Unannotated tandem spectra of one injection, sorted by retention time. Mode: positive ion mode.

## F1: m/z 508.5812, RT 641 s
    pic 230.2477 / 1
    pic 239.1570 / 1
    pic 254.2805 / 1
    pic 256.2987 / 2
    pic 272.2952 / 4
    pic 273.3049 / 1
    pic 282.3107 / 1
    pic 284.3303 / 4
    pic 300.3285 / 1
    pic 338.3766 / 3
    pic 339.3868 / 2
    pic 356.2891 / 1
    pic 356.3865 / 18
    pic 357.3901 / 5
    pic 381.1186 / 1
    pic 430.3285 / 1
    pic 506.5513 / 2
    pic 508.5798 / 100

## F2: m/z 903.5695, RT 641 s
    pic 515.2385 / 16
    pic 516.2453 / 8
    pic 517.2490 / 6
    pic 520.2399 / 7
    pic 520.2667 / 6
    pic 521.2540 / 13
    pic 547.2777 / 6
    pic 559.3965 / 8
    pic 575.1857 / 10
    pic 575.2643 / 91
    pic 576.2675 / 25
    pic 577.2611 / 9
    pic 661.3043 / 100
    pic 662.3005 / 37
    pic 663.2955 / 6
    pic 871.5328 / 7
    pic 873.5388 / 7
    pic 903.5628 / 30

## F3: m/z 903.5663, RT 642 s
    pic 141.1282 / 5
    pic 462.2459 / 11
    pic 515.2383 / 28
    pic 519.2322 / 6
    pic 520.2442 / 8
    pic 521.2487 / 6
    pic 548.2788 / 9
    pic 575.2645 / 48
    pic 576.2806 / 21
    pic 577.2523 / 8
    pic 593.2525 / 5
    pic 595.2686 / 8
    pic 660.2853 / 7
    pic 661.3021 / 100
    pic 662.3076 / 42
    pic 663.3178 / 5
    pic 886.5606 / 8
    pic 903.5742 / 26

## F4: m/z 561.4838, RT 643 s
    pic 226.0419 / 4
    pic 233.1534 / 4
    pic 282.2759 / 3
    pic 284.2908 / 7
    pic 284.3293 / 13
    pic 312.3275 / 3
    pic 312.3607 / 9
    pic 338.3989 / 3
    pic 340.3891 / 4
    pic 342.3689 / 4
    pic 395.2959 / 3
    pic 409.1880 / 3
    pic 501.3896 / 4
    pic 533.4510 / 3
    pic 559.5203 / 5
    pic 561.4874 / 100

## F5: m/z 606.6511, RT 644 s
    pic 205.0832 / 3
    pic 267.2689 / 4
    pic 282.3132 / 5
    pic 284.3245 / 4
    pic 284.3449 / 4
    pic 285.3052 / 4
    pic 296.3296 / 9
    pic 298.3505 / 3
    pic 323.3234 / 5
    pic 324.3633 / 5
    pic 326.3170 / 3
    pic 353.4132 / 5
    pic 354.3656 / 4
    pic 370.3699 / 5
    pic 412.4604 / 4
    pic 590.6747 / 4
    pic 604.6957 / 6
    pic 606.6559 / 100

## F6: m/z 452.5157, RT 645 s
    pic 200.2337 / 13
    pic 282.3162 / 5
    pic 284.3372 / 5
    pic 300.3208 / 6
    pic 422.4454 / 4
    pic 450.4621 / 5
    pic 452.5175 / 100

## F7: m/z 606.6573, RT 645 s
    pic 267.2701 / 11
    pic 282.3162 / 7
    pic 284.3293 / 3
    pic 296.3283 / 5
    pic 301.3199 / 4
    pic 323.3351 / 10
    pic 329.3443 / 3
    pic 338.3787 / 4
    pic 340.4026 / 6
    pic 353.3906 / 4
    pic 354.3623 / 4
    pic 365.3990 / 4
    pic 368.3794 / 3
    pic 604.6315 / 6
    pic 606.6595 / 100

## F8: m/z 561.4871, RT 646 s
    pic 235.1646 / 4
    pic 256.2924 / 7
    pic 257.2975 / 5
    pic 284.2937 / 12
    pic 284.3234 / 9
    pic 310.3502 / 3
    pic 312.3642 / 10
    pic 338.3712 / 5
    pic 340.3902 / 9
    pic 533.4020 / 3
    pic 539.3662 / 4
    pic 548.7559 / 5
    pic 558.5192 / 8
    pic 559.3822 / 6
    pic 559.5135 / 14
    pic 559.5833 / 3
    pic 561.4822 / 100

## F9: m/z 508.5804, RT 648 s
    pic 114.1294 / 1
    pic 155.0466 / 1
    pic 254.2625 / 1
    pic 256.2606 / 1
    pic 256.3034 / 2
    pic 257.3039 / 2
    pic 272.2926 / 2
    pic 282.3209 / 1
    pic 284.3289 / 2
    pic 285.3277 / 1
    pic 300.3210 / 3
    pic 338.3804 / 4
    pic 339.3753 / 1
    pic 356.3863 / 23
    pic 357.3937 / 4
    pic 505.3583 / 1
    pic 506.5726 / 1
    pic 508.5797 / 100

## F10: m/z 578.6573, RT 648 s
    pic 267.2710 / 5
    pic 268.2978 / 5
    pic 270.3137 / 6
    pic 282.2758 / 6
    pic 284.2973 / 3
    pic 284.3274 / 3
    pic 295.2949 / 9
    pic 296.3299 / 15
    pic 300.3238 / 19
    pic 301.3239 / 4
    pic 324.3623 / 8
    pic 325.3551 / 3
    pic 326.3803 / 15
    pic 356.3924 / 3
    pic 562.5523 / 3
    pic 562.6218 / 4
    pic 576.6402 / 13
    pic 578.6533 / 100

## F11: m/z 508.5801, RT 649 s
    pic 191.0024 / 1
    pic 200.2393 / 1
    pic 254.2887 / 1
    pic 256.3008 / 4
    pic 257.3044 / 1
    pic 272.2921 / 1
    pic 284.3296 / 3
    pic 338.3775 / 2
    pic 356.3275 / 1
    pic 356.3875 / 15
    pic 357.3885 / 5
    pic 506.5500 / 1
    pic 508.5810 / 100

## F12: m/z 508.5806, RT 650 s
    pic 123.0815 / 1
    pic 200.2360 / 1
    pic 256.3000 / 4
    pic 272.2944 / 1
    pic 284.3313 / 4
    pic 300.3265 / 1
    pic 338.3785 / 2
    pic 339.3797 / 1
    pic 340.3922 / 1
    pic 356.3884 / 24
    pic 357.3913 / 4
    pic 358.3923 / 1
    pic 505.3237 / 1
    pic 506.5630 / 1
    pic 508.5805 / 100

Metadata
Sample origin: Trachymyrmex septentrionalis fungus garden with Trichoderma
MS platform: impact
Extract: dichloromethane-methanol 2:1
Treatment: Trichoderma sp. JKS1879
Material: fungus garden
Project: Trachymyrmex septentrionalis fungus garden colonized with Trichoderma sp JKS1879 JKS1921 and JKS1884
